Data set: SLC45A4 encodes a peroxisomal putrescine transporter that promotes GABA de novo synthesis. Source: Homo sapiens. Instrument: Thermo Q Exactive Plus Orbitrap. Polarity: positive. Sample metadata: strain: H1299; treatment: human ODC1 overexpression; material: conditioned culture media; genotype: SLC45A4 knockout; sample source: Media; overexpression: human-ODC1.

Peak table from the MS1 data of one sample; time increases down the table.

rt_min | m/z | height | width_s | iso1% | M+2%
15.81 | 724.469 | 5.4e4 | 74 | - | -
15.81 | 76.076 | 5.4e4 | 34 | - | -
15.81 | 266.160 | 5.3e4 | 33 | - | -
15.81 | 161.092 | 5.2e4 | 10 | - | -
15.81 | 156.060 | 5.0e4 | 3 | - | -
15.81 | 164.092 | 9.4e4 | 137 | - | -
15.81 | 176.103 | 8.7e4 | 29 | - | -
15.81 | 180.087 | 6.9e4 | 92 | - | -
15.81 | 262.165 | 6.6e4 | 148 | - | -
15.81 | 141.102 | 5.5e4 | 4 | - | -
15.81 | 183.113 | 4.8e4 | 27 | - | -
15.81 | 224.018 | 4.6e4 | 2 | - | -
15.82 | 113.046 | 1.5e5 | 471 | - | -
15.82 | 280.175 | 6.1e4 | 129 | - | -
15.82 | 216.160 | 5.1e4 | 14 | - | -
15.82 | 241.031 | 4.7e4 | 20 | - | -
15.82 | 173.081 | 4.6e4 | 8 | - | -
15.83 | 145.061 | 8.0e4 | 81 | - | -
15.83 | 170.137 | 5.1e4 | 2 | - | -
15.83 | 98.072 | 4.6e4 | 17 | - | -
15.84 | 148.097 | 2.8e5 | 161 | - | -
15.84 | 188.128 | 2.8e5 | 157 | - | -
15.84 | 147.077 | 1.8e5 | 67 | - | -
15.84 | 99.056 | 9.3e4 | 713 | - | -
15.84 | 230.989 | 4.7e4 | 5 | - | -
15.85 | 171.113 | 4.5e4 | 13 | - | -
15.86 | 140.057 | 5.3e4 | 10 | - | -
15.86 | 182.082 | 5.5e4 | 79 | - | -
15.86 | 187.144 | 5.3e4 | 31 | - | -
15.86 | 365.106 | 5.1e4 | 14 | - | -
15.86 | 216.123 | 4.9e4 | 46 | - | -
15.87 | 90.056 | 2.1e5 | 89 | - | -
15.87 | 120.066 | 1.2e5 | 76 | - | -
15.87 | 219.123 | 1.0e5 | 179 | - | -
15.87 | 159.077 | 7.5e4 | 71 | - | -
15.87 | 300.892 | 7.0e4 | 86 | - | -
15.87 | 344.207 | 6.8e4 | 99 | - | -
15.87 | 205.107 | 4.8e4 | 4 | - | -
15.87 | 214.180 | 4.7e4 | 5 | - | -
15.87 | 503.330 | 4.5e4 | 2 | - | -
15.87 | 228.123 | 8.8e4 | 93 | - | -
15.87 | 429.275 | 6.3e4 | 36 | - | -
15.87 | 201.124 | 5.7e4 | 67 | - | -
15.88 | 130.050 | 1.0e5 | 84 | - | -
15.89 | 136.062 | 2.5e5 | 548 | - | -
15.89 | 446.260 | 4.8e4 | 12 | - | -
15.90 | 392.265 | 5.0e4 | 26 | - | -
15.90 | 228.160 | 4.5e4 | 3 | - | -
15.90 | 183.102 | 1.2e5 | 153 | - | -
15.90 | 202.144 | 7.9e4 | 167 | - | -
15.91 | 503.330 | 5.7e4 | 13 | - | -
15.93 | 185.118 | 6.9e4 | 148 | - | -
15.93 | 216.160 | 5.3e4 | 14 | - | -
15.93 | 106.050 | 7.5e4 | 46 | - | -
15.93 | 150.076 | 6.9e4 | 143 | - | -
15.93 | 158.056 | 5.3e4 | 20 | - | -
15.95 | 166.087 | 1.3e5 | 618 | - | -
15.95 | 250.058 | 5.4e4 | 22 | - | -
15.95 | 327.201 | 4.8e4 | 22 | - | -
15.95 | 156.102 | 8.2e4 | 198 | - | -
15.95 | 217.118 | 7.0e4 | 138 | - | -
15.95 | 237.134 | 6.4e4 | 169 | - | -
15.95 | 73.029 | 6.4e4 | 605 | - | -
15.96 | 237.144 | 1.0e5 | 620 | - | -
15.96 | 211.097 | 8.9e4 | 31 | - | -
15.97 | 246.170 | 5.1e4 | 17 | - | -
15.97 | 252.189 | 4.6e4 | 3 | - | -
15.98 | 473.302 | 5.3e4 | 2 | - | -
15.98 | 395.239 | 4.5e4 | 8 | - | -
15.99 | 266.124 | 4.5e4 | 5 | - | -
16.00 | 224.113 | 2.6e5 | 383 | - | -
16.00 | 211.133 | 5.2e4 | 65 | - | -
16.01 | 148.061 | 5.4e4 | 62 | - | -
16.03 | 114.067 | 6.6e4 | 163 | - | -
16.03 | 451.289 | 6.2e4 | 38 | - | -
16.03 | 448.277 | 4.8e4 | 6 | - | -
16.03 | 143.118 | 4.5e4 | 4 | - | -
16.04 | 230.175 | 8.6e4 | 157 | - | -
16.04 | 236.150 | 4.6e4 | 14 | - | -
16.04 | 134.118 | 4.5e4 | 7 | - | -
16.04 | 198.113 | 6.5e4 | 214 | - | -
16.04 | 205.143 | 6.0e4 | 270 | - | -
16.05 | 132.066 | 6.2e4 | 93 | - | -
16.05 | 181.170 | 5.1e4 | 31 | - | -
16.05 | 340.249 | 3.0e5 | 154 | - | -
16.06 | 220.118 | 7.6e4 | 190 | - | -
16.06 | 173.081 | 5.1e4 | 35 | - | -
16.07 | 176.092 | 4.9e4 | 68 | - | -
16.07 | 407.263 | 4.6e4 | 5 | - | -
16.08 | 112.076 | 6.9e4 | 157 | - | -
16.08 | 606.370 | 4.4e4 | 3 | - | -
16.09 | 187.144 | 4.5e4 | 7 | - | -
16.10 | 415.780 | 4.5e4 | 8 | - | -
16.10 | 192.123 | 9.5e4 | 356 | - | -
16.10 | 175.108 | 8.3e4 | 153 | - | -
16.10 | 266.124 | 5.2e4 | 9 | - | -
16.11 | 209.129 | 9.3e4 | 283 | - | -
16.11 | 185.129 | 7.0e4 | 192 | - | -
16.11 | 239.164 | 4.9e4 | 37 | - | -
16.11 | 200.989 | 4.9e4 | 13 | - | -
16.12 | 261.131 | 4.5e4 | 4 | - | -
16.14 | 171.102 | 8.5e4 | 124 | - | -
16.14 | 305.159 | 1.4e5 | 139 | - | -
16.14 | 88.040 | 9.3e4 | 157 | - | -
16.14 | 606.370 | 4.7e4 | 7 | - | -
16.14 | 114.055 | 4.5e4 | 16 | - | -
16.14 | 437.793 | 4.5e4 | 5 | - | -
16.15 | 242.175 | 1.1e5 | 214 | - | -
16.15 | 186.113 | 1.0e5 | 172 | - | -
16.15 | 220.926 | 1.5e5 | 130 | - | -
16.16 | 96.045 | 1.2e5 | 729 | - | -
16.16 | 119.086 | 8.0e4 | 155 | - | -
16.16 | 201.073 | 4.5e4 | 2 | - | -
16.17 | 168.066 | 5.4e4 | 32 | - | -
16.17 | 143.082 | 4.6e4 | 14 | - | -
16.19 | 503.330 | 5.2e4 | 5 | - | -
16.19 | 278.212 | 5.1e4 | 15 | - | -
16.19 | 158.067 | 4.7e4 | 14 | - | -
16.21 | 327.201 | 5.0e4 | 12 | - | -
16.21 | 255.207 | 4.7e4 | 6 | - | -
16.21 | 98.072 | 4.7e4 | 7 | - | -
16.22 | 146.981 | 2.6e5 | 157 | - | -
16.22 | 446.260 | 4.7e4 | 9 | - | -
16.22 | 261.131 | 4.5e4 | 5 | - | -
16.23 | 322.186 | 1.7e5 | 140 | - | -
16.23 | 184.118 | 9.8e4 | 140 | - | -
16.23 | 128.071 | 9.2e4 | 152 | - | -
16.23 | 210.930 | 4.9e4 | 14 | - | -
16.23 | 272.259 | 4.6e4 | 11 | - | -
16.23 | 75.101 | 4.4e4 | 3 | - | -
16.24 | 198.186 | 4.6e4 | 20 | - | -
16.25 | 168.066 | 4.5e4 | 5 | - | -
16.27 | 131.045 | 1.5e5 | 93 | - | -
16.28 | 227.128 | 8.1e4 | 114 | - | -
16.28 | 153.091 | 6.8e4 | 148 | - | -
16.28 | 98.061 | 6.1e4 | 175 | - | -
16.29 | 211.097 | 8.2e4 | 8 | - | -
16.29 | 246.170 | 5.2e4 | 5 | - | -
16.30 | 181.122 | 4.5e4 | 9 | - | -
16.31 | 184.889 | 4.6e4 | 12 | - | -
16.31 | 162.113 | 4.5e4 | 17 | - | -
16.31 | 284.186 | 4.9e4 | 7 | - | -
16.31 | 206.103 | 4.5e4 | 10 | - | -
16.32 | 183.113 | 4.5e4 | 9 | - | -
16.32 | 244.191 | 1.7e5 | 190 | - | -
16.32 | 187.144 | 4.8e4 | 44 | - | -
16.32 | 392.265 | 4.6e4 | 11 | - | -
16.33 | 155.107 | 6.4e4 | 152 | - | -
16.33 | 191.092 | 4.6e4 | 7 | - | -
16.34 | 194.139 | 4.6e4 | 8 | - | -
16.35 | 473.302 | 4.7e4 | 6 | - | -
16.35 | 139.076 | 4.7e4 | 17 | - | -
16.35 | 280.163 | 1.9e5 | 169 | - | -
16.35 | 256.264 | 5.2e4 | 63 | - | -
16.35 | 433.284 | 5.2e4 | 56 | - | -
16.35 | 437.793 | 4.7e4 | 8 | - | -
16.36 | 179.128 | 5.9e4 | 95 | - | -
16.37 | 101.035 | 8.8e4 | 131 | - | -
16.37 | 351.178 | 5.8e4 | 89 | - | -
16.37 | 212.129 | 5.2e4 | 93 | - | -
16.37 | 207.159 | 4.8e4 | 25 | - | -
16.37 | 446.260 | 4.6e4 | 2 | - | -
16.37 | 448.277 | 4.5e4 | 6 | - | -
16.37 | 167.107 | 7.3e4 | 150 | - | -
16.37 | 166.052 | 4.9e4 | 7 | - | -
16.38 | 241.148 | 4.8e4 | 13 | - | -
16.38 | 150.092 | 4.5e4 | 4 | - | -
16.40 | 120.102 | 4.7e4 | 16 | - | -
16.40 | 211.096 | 8.1e4 | 2 | - | -
16.40 | 142.086 | 6.0e4 | 142 | - | -
16.40 | 503.330 | 4.8e4 | 9 | - | -
16.41 | 169.086 | 8.0e4 | 129 | - | -
16.41 | 244.227 | 6.0e4 | 92 | - | -
16.42 | 210.113 | 7.8e4 | 114 | - | -
16.42 | 211.096 | 7.6e4 | 1 | - | -
16.42 | 328.212 | 7.5e4 | 126 | - | -
16.42 | 564.360 | 6.2e4 | 260 | - | -
16.42 | 473.302 | 4.6e4 | 3 | - | -
16.43 | 278.212 | 4.7e4 | 53 | - | -
16.44 | 141.091 | 4.5e4 | 10 | - | -
16.44 | 150.113 | 4.9e4 | 6 | - | -
16.45 | 211.096 | 7.8e4 | 3 | - | -
16.45 | 214.180 | 5.0e4 | 13 | - | -
16.45 | 246.170 | 4.8e4 | 3 | - | -
16.46 | 216.980 | 4.6e4 | 4 | - | -
16.47 | 109.102 | 5.2e4 | 77 | - | -
16.47 | 98.072 | 5.0e4 | 3 | - | -
16.47 | 139.087 | 4.8e4 | 17 | - | -
16.48 | 328.145 | 7.7e4 | 127 | - | -
16.48 | 218.111 | 4.7e4 | 7 | - | -
16.49 | 201.073 | 4.5e4 | 4 | - | -
16.50 | 211.096 | 7.0e4 | 1 | - | -
16.50 | 173.129 | 4.9e4 | 15 | - | -
16.50 | 284.186 | 4.7e4 | 6 | - | -
16.50 | 261.131 | 4.5e4 | 11 | - | -
16.50 | 186.953 | 8.5e4 | 159 | - | -
16.50 | 160.062 | 5.4e4 | 70 | - | -
16.50 | 247.034 | 4.7e4 | 12 | - | -
16.50 | 143.118 | 4.6e4 | 5 | - | -
16.51 | 194.139 | 4.6e4 | 7 | - | -
16.51 | 252.189 | 4.8e4 | 6 | - | -
16.52 | 103.051 | 6.6e4 | 135 | - | -
16.55 | 163.112 | 1.0e5 | 214 | - | -
16.55 | 169.002 | 5.2e4 | 69 | - | -
16.55 | 150.113 | 5.0e4 | 84 | - | -
16.55 | 446.260 | 4.6e4 | 14 | - | -
16.55 | 266.124 | 4.5e4 | 3 | - | -
16.56 | 196.097 | 8.9e4 | 112 | - | -
16.56 | 326.217 | 8.1e4 | 193 | - | -
16.57 | 198.186 | 5.4e4 | 27 | - | -
16.57 | 126.067 | 5.0e4 | 59 | - | -
16.57 | 179.118 | 4.5e4 | 17 | - | -
16.57 | 181.122 | 5.1e4 | 4 | - | -
16.57 | 385.091 | 4.9e4 | 10 | - | -
16.57 | 236.149 | 4.5e4 | 8 | - | -
16.59 | 111.081 | 8.8e4 | 137 | - | -
16.59 | 158.081 | 7.1e4 | 85 | - | -
16.60 | 211.096 | 8.6e4 | 7 | - | -
16.60 | 193.119 | 6.3e4 | 133 | - | -
16.60 | 237.164 | 5.6e4 | 38 | - | -
16.60 | 272.259 | 4.8e4 | 19 | - | -
16.61 | 115.076 | 9.2e4 | 177 | - | -
16.61 | 267.121 | 8.2e4 | 148 | - | -
16.61 | 170.118 | 2.0e5 | 386 | - | -
16.61 | 313.257 | 1.5e5 | 164 | - | -
16.61 | 149.081 | 1.1e5 | 153 | - | -
16.61 | 199.999 | 6.3e4 | 88 | - | -
16.61 | 166.052 | 5.3e4 | 20 | - | -
16.61 | 255.207 | 5.1e4 | 40 | - | -
16.61 | 210.930 | 5.0e4 | 30 | - | -
16.61 | 184.889 | 4.7e4 | 13 | - | -
16.61 | 197.117 | 4.7e4 | 3 | - | -
16.61 | 173.067 | 4.5e4 | 2 | - | -
16.62 | 123.056 | 2.0e5 | 326 | - | -
16.62 | 208.935 | 1.1e5 | 154 | - | -
16.62 | 85.040 | 9.1e4 | 135 | - | -
16.62 | 606.370 | 5.5e4 | 12 | - | -
16.62 | 216.160 | 4.9e4 | 45 | - | -
16.62 | 206.078 | 4.5e4 | 5 | - | -
16.62 | 240.152 | 9.3e4 | 439 | - | -
16.62 | 184.097 | 5.1e4 | 59 | - | -
16.64 | 197.128 | 5.1e4 | 47 | - | -
16.64 | 284.186 | 4.8e4 | 22 | - | -
16.65 | 182.118 | 1.7e5 | 479 | - | -
16.65 | 89.072 | 1.5e5 | 571 | - | -
16.65 | 345.232 | 1.0e5 | 204 | - | -
16.65 | 724.469 | 5.4e4 | 47 | - | -
16.65 | 106.050 | 5.4e4 | 15 | - | -
16.65 | 341.252 | 7.2e4 | 149 | - | -
16.65 | 437.793 | 5.2e4 | 10 | - | -
16.65 | 407.262 | 5.0e4 | 9 | - | -
16.65 | 261.131 | 4.6e4 | 6 | - | -
16.66 | 135.102 | 5.6e4 | 136 | - | -
16.66 | 168.066 | 4.5e4 | 4 | - | -
16.67 | 216.123 | 4.4e4 | 23 | - | -
16.70 | 133.086 | 1.9e5 | 604 | - | -
16.70 | 131.071 | 1.9e5 | 192 | - | -
16.70 | 211.096 | 7.7e4 | 6 | - | -
16.70 | 240.108 | 4.8e4 | 52 | - | -
16.70 | 183.113 | 4.7e4 | 12 | - | -
16.70 | 226.165 | 4.4e4 | 10 | - | -
16.71 | 503.330 | 6.0e4 | 27 | - | -
16.71 | 288.253 | 4.8e4 | 5 | - | -
16.72 | 75.101 | 4.5e4 | 8 | - | -
16.72 | 376.212 | 5.1e4 | 35 | - | -
16.72 | 162.113 | 4.9e4 | 12 | - | -
16.72 | 392.265 | 4.7e4 | 9 | - | -
16.72 | 214.180 | 4.6e4 | 5 | - | -
16.72 | 183.062 | 4.6e4 | 4 | - | -
16.74 | 180.160 | 4.5e4 | 9 | - | -
16.75 | 154.086 | 5.2e4 | 108 | - | -
16.75 | 222.149 | 5.1e4 | 63 | - | -
16.75 | 139.087 | 4.5e4 | 15 | - | -
16.76 | 197.122 | 6.7e4 | 360 | - | -
16.77 | 211.096 | 9.1e4 | 7 | - | -
16.77 | 276.196 | 6.6e4 | 59 | - | -
16.77 | 606.370 | 5.3e4 | 10 | - | -
16.78 | 266.124 | 4.9e4 | 4 | - | -
16.78 | 407.262 | 4.5e4 | 2 | - | -
16.78 | 261.131 | 4.5e4 | 4 | - | -
16.79 | 132.102 | 3.0e5 | 339 | - | -
16.79 | 213.160 | 6.2e4 | 82 | - | -
16.79 | 451.289 | 6.1e4 | 30 | - | -
16.79 | 230.917 | 5.4e4 | 75 | - | -
16.79 | 437.793 | 5.2e4 | 8 | - | -
16.80 | 172.133 | 8.8e4 | 167 | - | -
16.80 | 143.118 | 4.9e4 | 13 | - | -
16.81 | 97.065 | 6.3e4 | 157 | - | -
16.81 | 234.134 | 2.0e5 | 177 | - | -
16.81 | 415.780 | 4.6e4 | 4 | - | -
16.82 | 395.239 | 4.9e4 | 8 | - | -
16.82 | 211.096 | 7.6e4 | 8 | - | -
16.83 | 143.082 | 5.0e4 | 51 | - | -
16.84 | 214.180 | 4.6e4 | 16 | - | -
16.84 | 197.128 | 4.6e4 | 17 | - | -
16.85 | 252.189 | 4.6e4 | 5 | - | -
16.85 | 237.164 | 4.6e4 | 6 | - | -
16.85 | 241.148 | 4.5e4 | 14 | - | -
16.85 | 226.165 | 4.5e4 | 9 | - | -
16.87 | 175.097 | 2.9e5 | 328 | - | -
16.87 | 219.134 | 2.2e5 | 557 | - | -
16.87 | 548.365 | 1.2e5 | 244 | - | -
16.87 | 168.102 | 9.2e4 | 668 | - | -
16.87 | 208.118 | 6.6e4 | 168 | - | -
16.87 | 181.123 | 4.8e4 | 8 | - | -
16.88 | 481.317 | 7.7e4 | 151 | - | -
16.88 | 225.110 | 4.6e4 | 11 | - | -
16.88 | 216.980 | 4.6e4 | 2 | - | -
16.89 | 246.170 | 5.3e4 | 58 | - | -
16.89 | 184.097 | 4.5e4 | 7 | - | -
16.90 | 473.302 | 5.5e4 | 9 | - | -
16.90 | 266.160 | 4.6e4 | 9 | - | -
16.91 | 177.112 | 7.6e4 | 363 | - | -
16.91 | 448.276 | 4.8e4 | 2 | - | -
16.91 | 446.260 | 4.7e4 | 6 | - | -
16.91 | 211.096 | 7.5e4 | 5 | - | -
16.91 | 265.177 | 4.9e4 | 39 | - | -
16.91 | 240.885 | 4.7e4 | 7 | - | -
16.92 | 460.312 | 1.2e5 | 246 | - | -
16.92 | 227.212 | 6.5e4 | 100 | - | -
16.92 | 724.469 | 5.4e4 | 70 | - | -
16.92 | 97.040 | 1.6e5 | 377 | - | -
16.92 | 123.081 | 9.9e4 | 155 | - | -
16.92 | 162.113 | 4.8e4 | 10 | - | -
16.93 | 201.074 | 4.9e4 | 22 | - | -
16.95 | 267.180 | 1.4e5 | 208 | - | -
16.95 | 281.159 | 5.2e4 | 74 | - | -
16.95 | 429.275 | 5.9e4 | 66 | - | -
16.96 | 123.117 | 4.5e4 | 6 | - | -
16.97 | 141.091 | 4.6e4 | 9 | - | -
16.98 | 211.095 | 7.8e4 | 15 | - | -
16.98 | 206.129 | 4.5e4 | 18 | - | -
16.99 | 158.922 | 5.1e4 | 73 | - | -
16.99 | 376.212 | 4.8e4 | 22 | - | -
16.99 | 261.131 | 4.9e4 | 18 | - | -
16.99 | 206.078 | 4.6e4 | 10 | - | -
17.00 | 125.033 | 7.7e4 | 120 | - | -
17.02 | 178.023 | 1.8e5 | 150 | - | -
17.02 | 111.067 | 4.7e4 | 4 | - | -
17.02 | 266.174 | 4.6e4 | 10 | - | -
17.02 | 222.170 | 4.5e4 | 13 | - | -
17.03 | 95.086 | 5.2e4 | 92 | - | -
17.03 | 120.102 | 5.0e4 | 67 | - | -
17.03 | 211.133 | 4.8e4 | 13 | - | -
17.03 | 395.239 | 4.8e4 | 13 | - | -
17.04 | 211.096 | 6.9e4 | 14 | - | -
17.04 | 99.081 | 4.7e4 | 14 | - | -
17.04 | 228.160 | 4.7e4 | 3 | - | -
17.05 | 210.134 | 2.8e5 | 358 | - | -
17.05 | 187.144 | 5.8e4 | 7 | - | -
17.05 | 186.149 | 4.7e4 | 31 | - | -
17.05 | 197.090 | 7.8e4 | 109 | - | -
17.06 | 138.030 | 4.9e4 | 11 | - | -
17.06 | 231.084 | 4.5e4 | 11 | - | -
17.07 | 282.155 | 6.2e4 | 164 | - | -
17.07 | 142.939 | 4.8e4 | 76 | - | -
17.08 | 109.102 | 4.7e4 | 21 | - | -
17.08 | 180.160 | 4.7e4 | 9 | - | -
17.08 | 606.370 | 4.6e4 | 8 | - | -
17.09 | 196.133 | 4.5e4 | 25 | - | -
17.11 | 131.086 | 1.2e5 | 352 | - | -
17.11 | 459.304 | 9.9e4 | 175 | - | -
17.11 | 393.767 | 4.8e4 | 6 | - | -
17.12 | 223.154 | 1.5e5 | 330 | - | -
17.14 | 132.066 | 4.6e4 | 18 | - | -
17.14 | 203.934 | 4.5e4 | 14 | - | -
17.15 | 296.171 | 4.6e4 | 3 | - | -
17.16 | 636.417 | 9.3e4 | 195 | - | -
17.16 | 473.302 | 5.2e4 | 4 | - | -
17.16 | 371.316 | 4.6e4 | 5 | - | -
17.16 | 100.051 | 4.5e4 | 5 | - | -
17.16 | 606.370 | 4.5e4 | 3 | - | -
17.17 | 393.265 | 1.1e5 | 162 | - | -
17.17 | 184.889 | 7.0e4 | 79 | - | -
17.17 | 459.806 | 4.9e4 | 6 | - | -
17.19 | 173.129 | 4.7e4 | 36 | - | -
17.19 | 191.103 | 4.6e4 | 5 | - | -
17.20 | 150.092 | 4.9e4 | 28 | - | -
17.20 | 407.262 | 4.9e4 | 13 | - | -
17.21 | 228.144 | 1.4e5 | 168 | - | -
17.21 | 231.084 | 5.5e4 | 36 | - | -
17.22 | 201.074 | 5.2e4 | 91 | - | -
17.24 | 211.096 | 7.9e4 | 3 | - | -
17.25 | 193.107 | 1.2e5 | 360 | - | -
17.25 | 503.330 | 5.8e4 | 36 | - | -
17.25 | 241.050 | 4.7e4 | 6 | - | -
17.25 | 206.078 | 4.5e4 | 14 | - | -
17.28 | 134.118 | 4.9e4 | 58 | - | -
17.28 | 211.095 | 6.1e4 | 28 | - | -
17.28 | 160.062 | 4.5e4 | 26 | - | -
17.29 | 124.097 | 7.3e4 | 148 | - | -
17.29 | 240.885 | 5.1e4 | 26 | - | -
17.30 | 415.278 | 1.3e5 | 163 | - | -
17.30 | 186.996 | 6.4e4 | 61 | - | -
17.30 | 395.239 | 4.8e4 | 15 | - | -
17.30 | 107.967 | 4.7e4 | 8 | - | -
17.31 | 241.148 | 4.6e4 | 18 | - | -
17.32 | 146.165 | 6.7e4 | 59 | - | -
17.33 | 432.281 | 2.4e5 | 375 | - | -
17.33 | 183.062 | 4.7e4 | 38 | - | -
